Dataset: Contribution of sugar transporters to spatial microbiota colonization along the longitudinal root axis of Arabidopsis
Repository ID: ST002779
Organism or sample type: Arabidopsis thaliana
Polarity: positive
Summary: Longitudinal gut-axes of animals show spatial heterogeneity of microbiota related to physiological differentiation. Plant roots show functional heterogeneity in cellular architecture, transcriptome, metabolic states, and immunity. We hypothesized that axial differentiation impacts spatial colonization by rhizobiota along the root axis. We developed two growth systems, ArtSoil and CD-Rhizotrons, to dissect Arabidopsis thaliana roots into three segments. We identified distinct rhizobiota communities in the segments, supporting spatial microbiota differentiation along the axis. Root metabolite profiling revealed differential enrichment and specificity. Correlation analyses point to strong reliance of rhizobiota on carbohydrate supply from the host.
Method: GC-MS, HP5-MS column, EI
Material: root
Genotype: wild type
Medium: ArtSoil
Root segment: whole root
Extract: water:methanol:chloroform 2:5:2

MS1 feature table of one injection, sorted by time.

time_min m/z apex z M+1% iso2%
20.60 129.035 7.8e3 - - -
20.60 425.375 7.3e3 1 39 12
20.60 440.397 3.3e3 1 43 13
20.61 361.163 1.3e4 1 33 16
20.61 131.038 4.0e3 - - -
20.61 217.097 1.1e4 - - -
20.62 319.153 3.9e3 1 30 -
20.62 131.035 4.7e3 - - -
20.62 325.984 3.3e3 - - -
20.63 265.021 8.9e3 - - -
20.63 133.048 3.7e3 - - -
20.63 266.999 2.0e4 1 28 20
20.63 415.033 1.9e4 1 44 32
20.63 369.117 1.9e4 1 38 26
20.63 400.983 1.8e4 1 36 28
20.63 149.053 1.4e4 - - -
20.63 324.986 1.1e4 1 33 -
20.63 265.024 8.6e3 - - -
20.63 399.002 8.1e3 1 41 -
20.63 279.068 7.4e3 - - -
20.63 460.951 6.5e3 1 42 35
20.63 475.000 6.2e3 1 43 -
20.63 339.036 6.1e3 - - -
20.63 577.119 5.6e3 1 60 48
20.63 205.051 5.2e3 - - -
20.63 489.053 5.2e3 1 49 38
20.63 413.054 4.2e3 - - -
20.63 458.968 4.0e3 1 45 -
20.63 359.060 3.5e3 1 27 -
20.63 225.044 3.5e3 - - -
20.63 205.094 3.4e3 - - -
20.63 299.063 3.3e3 - - -
20.63 248.986 3.1e3 1 26 -
20.63 328.966 3.0e3 - - -
20.63 280.071 2.9e3 - - -
20.63 487.070 2.7e3 1 50 -
20.63 326.972 1.4e4 - - -
20.63 534.967 4.5e3 1 52 38
20.63 327.971 4.2e3 - - -
20.63 145.084 3.5e3 - - -
20.63 207.158 3.1e3 - - -
20.63 507.097 3.1e3 1 41 -
20.67 131.034 3.5e3 - - -
20.70 283.045 3.0e3 - - -
20.72 133.013 3.6e3 - - -
20.73 217.099 9.2e3 - - -
20.74 361.162 8.6e3 1 32 17
20.74 327.023 3.6e3 - - -
20.81 327.027 3.8e3 - - -
20.82 133.012 3.8e3 - - -
20.84 217.094 9.9e3 - - -
20.84 361.163 9.4e3 - - -
20.84 218.103 2.9e3 - - -
20.84 133.017 3.8e3 - - -
20.89 169.066 2.9e3 1 20 -
20.90 361.163 9.5e3 1 39 -
20.90 312.116 4.2e3 1 34 -
20.96 217.101 1.9e4 1 24 10
20.96 361.163 1.8e4 1 35 21
20.96 169.065 4.6e3 1 16 -
20.97 133.012 4.0e3 - - -
20.97 271.112 3.5e3 1 28 -
20.97 243.118 2.8e3 - - -
20.99 277.128 3.2e3 1 28 -
21.00 295.099 4.0e3 - - -
21.00 221.081 7.3e3 1 27 -
21.00 369.117 2.9e3 1 38 24
21.01 267.003 2.9e3 - - -
21.05 133.016 4.2e3 - - -
21.07 271.113 5.2e3 - - -
21.07 243.119 3.6e3 - - -
21.07 169.066 6.0e3 - - -
21.07 129.069 4.1e3 - - -
21.07 332.158 3.4e3 - - -
21.07 129.035 3.4e3 - - -
21.07 319.152 2.7e3 - - -
21.07 133.013 4.9e3 - - -
21.07 117.035 2.7e3 - - -
21.10 327.023 4.5e3 - - -
21.11 133.015 4.2e3 - - -
21.22 218.102 2.7e3 - - -
21.23 327.026 5.1e3 - - -
21.24 218.104 3.2e3 - - -
21.24 133.014 4.5e3 - - -
21.24 342.014 3.0e3 - - -
21.26 326.963 2.8e3 - - -
21.29 133.042 3.0e3 - - -
21.29 217.101 2.0e4 - - -
21.29 239.088 1.5e4 1 17 5
21.29 218.106 5.5e3 - - -
21.29 133.012 5.2e3 - - -
21.29 179.067 4.9e3 1 12 -
21.29 189.073 4.4e3 - - -
21.29 131.034 4.1e3 - - -
21.29 319.152 3.8e3 1 31 18
21.29 331.150 3.7e3 - - -
21.29 119.046 3.4e3 - - -
21.29 169.066 3.4e3 1 21 -
21.29 137.057 2.7e3 - - -
21.30 129.069 4.9e3 - - -
